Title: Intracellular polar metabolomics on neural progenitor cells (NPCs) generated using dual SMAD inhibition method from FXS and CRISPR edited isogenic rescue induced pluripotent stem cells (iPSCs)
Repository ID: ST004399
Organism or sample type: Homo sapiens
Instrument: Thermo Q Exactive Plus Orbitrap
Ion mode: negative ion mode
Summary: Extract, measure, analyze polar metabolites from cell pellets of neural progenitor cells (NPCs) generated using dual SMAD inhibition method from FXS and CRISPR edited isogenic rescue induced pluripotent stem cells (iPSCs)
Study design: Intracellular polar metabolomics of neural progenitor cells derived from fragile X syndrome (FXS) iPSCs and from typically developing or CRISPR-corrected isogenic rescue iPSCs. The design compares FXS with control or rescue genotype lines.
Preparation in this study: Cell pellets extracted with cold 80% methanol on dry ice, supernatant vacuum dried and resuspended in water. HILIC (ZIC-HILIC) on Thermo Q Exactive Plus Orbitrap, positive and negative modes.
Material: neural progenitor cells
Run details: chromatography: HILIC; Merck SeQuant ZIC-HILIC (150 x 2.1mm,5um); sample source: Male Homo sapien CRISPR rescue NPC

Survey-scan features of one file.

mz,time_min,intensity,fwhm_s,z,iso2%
151.062,12.59,9.5e4,19,-,-
203.093,12.59,9.3e4,7,-,-
158.071,12.59,9.2e4,14,-,-
162.030,12.59,8.4e4,12,-,-
137.046,12.59,8.1e4,9,-,-
320.026,12.59,7.8e4,12,-,-
321.057,12.59,1.0e5,16,-,-
362.019,12.62,6.6e5,29,1,4
419.988,12.62,2.7e5,17,1,5
381.032,12.62,7.5e4,27,-,-
94.992,12.64,5.7e5,29,-,-
191.010,12.66,1.8e5,16,-,-
519.962,12.69,2.8e5,33,-,-
478.007,12.69,1.4e5,15,1,-
130.035,12.69,7.7e4,123,-,-
502.014,12.73,2.9e5,36,1,-
158.035,12.73,1.2e5,13,-,-
203.093,12.73,8.4e4,7,-,-
204.088,12.73,8.1e4,20,-,-
579.992,12.74,9.3e4,35,1,16
191.010,12.78,2.0e5,42,-,-
185.111,12.81,8.4e4,127,-,-
80.964,12.83,5.4e5,7,-,-
334.880,12.83,1.1e5,67,-,-
294.994,12.85,2.3e5,81,-,-
372.971,12.85,2.2e5,56,-,-
191.028,12.85,2.1e5,29,-,-
133.050,12.90,5.9e5,22,-,-
80.964,12.90,5.6e5,19,-,-
191.012,12.90,1.7e5,26,-,-
213.089,12.90,1.5e5,16,-,-
158.035,12.90,1.5e5,7,-,-
89.013,12.90,1.3e5,12,-,-
156.056,12.90,1.1e5,17,-,-
146.054,12.90,1.1e5,20,-,-
211.073,12.90,1.0e5,16,-,-
158.071,12.90,1.0e5,10,-,-
135.067,12.90,9.7e4,10,-,-
142.040,12.90,9.6e4,14,-,-
169.051,12.90,9.5e4,35,-,-
162.030,12.90,9.2e4,6,-,-
177.041,12.90,9.1e4,6,-,-
135.019,12.90,8.8e4,16,-,-
185.046,12.90,8.1e4,10,-,-
165.077,12.90,8.0e4,16,-,-
199.073,12.90,7.7e4,10,-,-
117.054,12.90,7.5e4,146,-,-
94.003,12.93,1.2e5,14,-,-
110.043,12.93,7.9e4,17,-,-
583.103,12.93,9.7e4,12,1,-
106.980,12.95,7.7e4,22,-,-
156.077,12.97,1.1e5,22,-,-
272.993,12.97,7.8e4,16,-,-
191.028,13.09,1.6e5,26,-,-
94.976,13.14,1.3e5,22,-,-
194.946,13.19,5.3e5,100,-,-
110.975,13.19,1.0e5,184,-,-
184.985,13.21,2.3e5,155,-,-
213.078,13.21,9.5e4,49,-,-
204.088,13.21,8.1e4,6,-,-
199.073,13.21,8.0e4,12,-,-
133.050,13.24,5.0e5,12,-,-
176.935,13.24,4.3e5,100,-,-
237.091,13.24,1.4e5,58,-,-
196.894,13.26,1.8e5,61,-,-
274.873,13.26,1.2e5,26,-,-
392.858,13.26,8.7e4,55,-,-
272.884,13.29,1.0e5,52,-,-
195.905,13.31,1.7e5,30,-,-
196.976,13.31,1.5e5,14,-,-
116.927,13.34,4.8e5,64,-,-
314.881,13.36,8.0e5,98,-,-
157.051,13.36,6.7e5,87,-,-
236.903,13.36,6.1e5,100,-,-
144.056,13.36,2.7e5,87,-,-
152.001,13.36,2.1e5,85,-,-
174.066,13.36,1.6e5,75,-,-
119.060,13.36,1.4e5,55,-,-
156.056,13.36,1.3e5,52,-,-
89.013,13.36,1.3e5,41,-,-
164.082,13.36,1.2e5,78,-,-
162.078,13.36,1.1e5,70,-,-
434.813,13.36,1.0e5,73,-,-
147.055,13.36,8.9e4,54,-,-
133.050,13.38,6.2e5,16,1,-
90.008,13.38,5.5e5,55,-,-
107.024,13.38,5.3e5,91,-,-
93.008,13.38,4.7e5,68,-,-
147.067,13.38,4.6e5,75,-,-
146.035,13.38,2.9e5,75,-,-
135.030,13.38,2.6e5,112,-,-
296.870,13.38,2.4e5,91,-,-
116.024,13.38,2.3e5,75,-,-
214.073,13.38,2.2e5,56,-,-
166.061,13.38,2.0e5,61,-,-
158.046,13.38,2.0e5,54,-,-
188.057,13.38,1.9e5,55,-,-
228.089,13.38,1.8e5,4,-,-
178.062,13.38,1.7e5,14,-,-
213.089,13.38,1.6e5,55,-,-
205.073,13.38,1.5e5,75,-,-
158.035,13.38,1.5e5,42,-,-
132.019,13.38,1.5e5,7,-,-
211.073,13.38,1.3e5,55,-,-
203.093,13.38,1.3e5,54,-,-
149.035,13.38,1.2e5,25,-,-
96.055,13.38,1.2e5,74,-,-
98.035,13.38,1.1e5,6,-,-
203.057,13.38,1.1e5,106,-,-
169.051,13.38,1.1e5,103,-,-
110.043,13.38,1.1e5,103,-,-
255.100,13.38,1.0e5,16,-,-
142.040,13.38,1.0e5,29,-,-
155.035,13.38,1.0e5,23,-,-
137.046,13.38,9.7e4,20,-,-
154.061,13.38,9.5e4,23,-,-
240.089,13.38,9.4e4,10,-,-
176.082,13.38,9.3e4,45,-,-
232.084,13.38,9.2e4,13,-,-
230.105,13.38,9.2e4,20,-,-
123.030,13.38,9.0e4,12,-,-
243.100,13.38,8.9e4,42,-,-
122.043,13.38,8.7e4,91,-,-
182.046,13.38,8.7e4,10,-,-
118.004,13.38,8.7e4,9,-,-
223.073,13.38,7.6e4,12,-,-
167.045,13.38,7.4e4,9,-,-
246.100,13.38,7.4e4,10,-,-
226.942,13.41,9.1e4,130,-,-
80.964,13.48,5.8e5,17,-,-
374.846,13.48,3.2e5,76,1,-
170.046,13.48,7.8e4,75,-,-
191.010,13.50,1.4e5,19,-,-
191.012,13.50,1.2e5,10,-,-
94.976,13.50,1.2e5,9,-,-
270.935,13.50,9.9e4,159,-,-
134.041,13.50,7.5e4,7,-,-
315.880,13.51,8.9e4,72,-,-
114.932,13.53,2.1e5,12,-,-
133.051,13.60,5.8e5,16,1,-
200.094,13.60,1.4e5,52,-,-
135.067,13.60,1.2e5,25,-,-
98.035,13.60,1.1e5,17,-,-
191.093,13.60,1.1e5,23,-,-
204.088,13.60,1.1e5,28,-,-
149.035,13.60,1.0e5,14,-,-
88.987,13.60,1.0e5,164,-,-
162.030,13.60,9.9e4,33,-,-
172.051,13.60,9.5e4,22,-,-
104.024,13.60,9.5e4,12,-,-
126.019,13.60,8.3e4,56,-,-
141.066,13.60,8.1e4,13,-,-
153.066,13.60,7.9e4,9,-,-
158.126,13.60,7.7e4,178,-,-
97.003,13.60,7.7e4,10,-,-
80.964,13.67,5.4e5,6,-,-
133.051,13.70,4.9e5,6,-,-
468.846,13.72,1.5e5,139,1,-
74.992,13.72,1.5e5,42,-,-
295.880,13.72,1.5e5,162,-,-
502.930,13.72,1.0e5,197,-,-
133.050,13.75,5.1e5,23,-,-
175.946,13.75,3.6e5,175,-,-
94.003,13.75,3.0e5,7,-,-
94.976,13.75,1.2e5,17,-,-
191.010,13.75,1.1e5,36,-,-
185.046,13.75,1.0e5,22,-,-
165.077,13.75,9.6e4,41,-,-
683.137,13.75,7.8e4,19,1,-
94.983,13.79,1.2e5,7,-,-
76.003,13.82,8.0e4,16,-,-
372.858,13.87,6.8e5,172,-,-
161.082,13.87,1.2e5,104,-,-
254.928,13.87,1.1e5,141,-,-
165.077,13.87,9.2e4,26,-,-
142.040,13.87,8.7e4,30,-,-
98.035,13.87,7.7e4,10,-,-
140.045,13.89,1.4e5,83,-,-
151.062,13.89,9.3e4,16,-,-
79.029,13.89,8.0e4,10,-,-
100.003,13.89,7.7e4,77,-,-
96.959,13.91,6.6e5,175,-,-
313.891,13.91,5.4e5,182,1,-
408.891,13.94,7.9e4,97,-,-
185.046,13.96,8.2e4,13,-,-
172.051,13.96,7.5e4,28,-,-
191.028,13.99,8.7e4,9,-,-
426.890,13.99,2.0e5,165,-,-
408.880,14.01,4.6e5,155,-,-
432.825,14.01,1.3e5,155,-,-
504.868,14.01,1.2e5,149,-,-
156.935,14.01,1.1e5,143,-,-
235.913,14.04,5.1e5,184,-,-
80.964,14.06,5.7e5,26,-,-
253.924,14.06,4.7e5,185,-,-
331.901,14.06,2.5e5,175,-,-
176.950,14.08,1.1e5,146,-,-
236.910,14.11,3.4e5,184,-,-
133.051,14.13,5.4e5,29,-,-
94.003,14.13,1.6e5,43,-,-
183.067,14.13,1.3e5,85,-,-
212.094,14.13,1.3e5,104,-,-
146.054,14.13,1.2e5,61,-,-
135.067,14.13,1.2e5,65,-,-
76.003,14.13,7.8e4,12,-,-
373.858,14.14,1.4e5,156,-,-
191.012,14.16,8.7e4,14,-,-
450.836,14.16,1.4e5,147,-,-
652.105,14.18,8.9e4,25,-,-
94.976,14.20,1.2e5,20,-,-
409.879,14.23,1.0e5,140,-,-
236.918,14.23,1.0e5,152,-,-
348.913,14.25,3.5e5,178,-,-
254.921,14.25,3.2e5,182,-,-
332.899,14.25,1.5e5,188,-,-
133.050,14.28,5.0e5,13,-,-
135.019,14.28,1.1e5,62,-,-
176.082,14.28,8.7e4,13,-,-
486.857,14.33,1.6e5,136,-,-
191.028,14.33,8.4e4,9,-,-
314.888,14.35,3.1e5,191,-,-
176.943,14.37,2.4e5,165,-,-
410.879,14.37,8.9e4,187,-,-
191.010,14.37,8.4e4,65,-,-
486.874,14.38,1.0e5,54,-,-
133.050,14.40,6.8e5,17,-,-
100.003,14.40,9.9e4,41,-,-
172.051,14.40,9.9e4,10,-,-
178.072,14.40,9.9e4,43,-,-
191.027,14.42,7.8e4,12,-,-
191.012,14.47,8.4e4,22,-,-
391.869,14.49,1.8e5,148,-,-
158.035,14.49,8.5e4,6,-,-
132.019,14.52,9.7e4,23,-,-
170.046,14.52,7.8e4,6,-,-
165.018,14.57,7.8e4,135,-,-
98.035,14.59,9.2e4,48,-,-
133.050,14.61,5.9e5,120,1,-
89.013,14.61,1.7e5,14,-,-
225.089,14.61,1.5e5,22,-,-
176.046,14.61,1.4e5,22,-,-
213.089,14.61,1.3e5,26,-,-
158.035,14.61,1.3e5,13,-,-
158.072,14.61,1.2e5,16,-,-
172.051,14.61,1.2e5,7,-,-
156.056,14.61,1.2e5,14,-,-
200.094,14.61,1.2e5,17,-,-
211.073,14.61,1.2e5,9,-,-
199.073,14.61,1.1e5,23,-,-
204.088,14.61,1.0e5,35,-,-
151.062,14.61,1.0e5,29,-,-
229.084,14.61,1.0e5,10,-,-
185.046,14.61,9.7e4,29,-,-
203.093,14.61,9.2e4,14,-,-
191.093,14.61,9.2e4,28,-,-
103.002,14.61,8.8e4,120,-,-
217.073,14.61,8.7e4,13,-,-
213.078,14.61,8.6e4,13,-,-
176.082,14.61,8.2e4,28,-,-
182.046,14.61,8.0e4,6,-,-
170.046,14.61,7.5e4,43,-,-
106.980,14.61,7.5e4,13,-,-
164.082,14.64,1.0e5,39,-,-
76.003,14.64,9.2e4,20,-,-
133.051,14.66,4.8e5,10,-,-
138.030,14.66,1.6e5,91,-,-
149.035,14.66,1.1e5,59,-,-
162.078,14.66,9.0e4,23,-,-
153.030,14.66,8.6e4,33,-,-
142.040,14.66,8.5e4,13,-,-
147.055,14.66,7.6e4,16,-,-
97.003,14.66,7.6e4,13,-,-
296.878,14.71,9.3e4,172,-,-
74.992,14.74,1.6e5,88,-,-
94.976,14.78,1.2e5,25,-,-
136.947,14.78,1.2e5,165,-,-
139.937,14.88,1.8e5,183,-,-
136.942,14.88,7.9e4,109,-,-
191.012,14.88,7.8e4,17,-,-
162.955,14.98,1.3e5,165,-,-
248.080,14.98,1.2e5,187,-,-
205.073,14.98,1.1e5,10,-,-
162.030,14.98,8.9e4,19,-,-
158.072,14.98,8.3e4,19,-,-
91.039,14.98,8.0e4,28,-,-
177.041,14.98,7.9e4,25,-,-
94.976,15.03,1.2e5,9,-,-
158.035,15.05,1.1e5,25,-,-
200.094,15.05,1.0e5,19,-,-
204.088,15.05,9.6e4,38,-,-
211.073,15.05,8.4e4,16,-,-
142.040,15.05,8.0e4,23,-,-
94.003,15.07,2.2e5,14,-,-
135.067,15.07,1.0e5,35,-,-
132.019,15.07,9.7e4,20,-,-
146.054,15.07,9.0e4,19,-,-
135.019,15.07,8.9e4,23,-,-
76.003,15.07,8.7e4,10,-,-
137.046,15.07,8.3e4,10,-,-
164.082,15.07,8.2e4,19,-,-
172.051,15.07,8.1e4,23,-,-
155.045,15.07,7.8e4,19,-,-
203.093,15.07,7.8e4,19,-,-
119.060,15.19,1.0e5,23,-,-
191.093,15.22,9.0e4,25,-,-
98.035,15.22,9.0e4,26,-,-
96.055,15.22,8.7e4,25,-,-
104.024,15.22,8.4e4,6,-,-
84.019,15.22,8.4e4,6,-,-
76.003,15.22,8.0e4,6,-,-
96.055,15.46,9.9e4,14,-,-
156.056,15.46,9.3e4,17,-,-
191.093,15.46,8.3e4,14,-,-
390.881,15.46,7.6e4,197,-,-
158.035,15.51,1.1e5,22,-,-
162.030,15.51,8.2e4,20,-,-
142.040,15.51,7.5e4,9,-,-
185.046,15.51,7.5e4,16,-,-
200.094,15.53,8.4e4,23,-,-
74.992,15.58,1.6e5,35,-,-
114.935,15.60,8.7e4,62,-,-
250.008,15.63,9.0e4,17,-,-
94.982,15.68,1.1e5,7,-,-
94.983,15.73,1.1e5,9,-,-
94.003,15.75,2.4e5,6,-,-
132.019,15.75,1.2e5,6,-,-
161.082,15.75,1.1e5,7,-,-
96.055,15.75,1.1e5,10,-,-
98.035,15.75,1.1e5,7,-,-
177.041,15.75,9.2e4,12,-,-
100.003,15.75,9.2e4,9,-,-
137.046,15.75,8.0e4,6,-,-
203.093,15.77,8.9e4,7,-,-
165.066,15.80,8.2e4,93,-,-
94.982,16.02,1.2e5,16,-,-
186.518,16.02,8.2e4,46,-,-
588.855,16.09,7.4e4,100,-,-
200.094,16.11,1.0e5,25,-,-
211.073,16.11,8.3e4,12,-,-
142.040,16.11,8.1e4,9,-,-
190.061,16.11,7.6e4,12,-,-
155.045,16.38,7.8e4,25,-,-
153.030,16.38,7.6e4,23,-,-
76.003,16.43,7.4e4,12,-,-
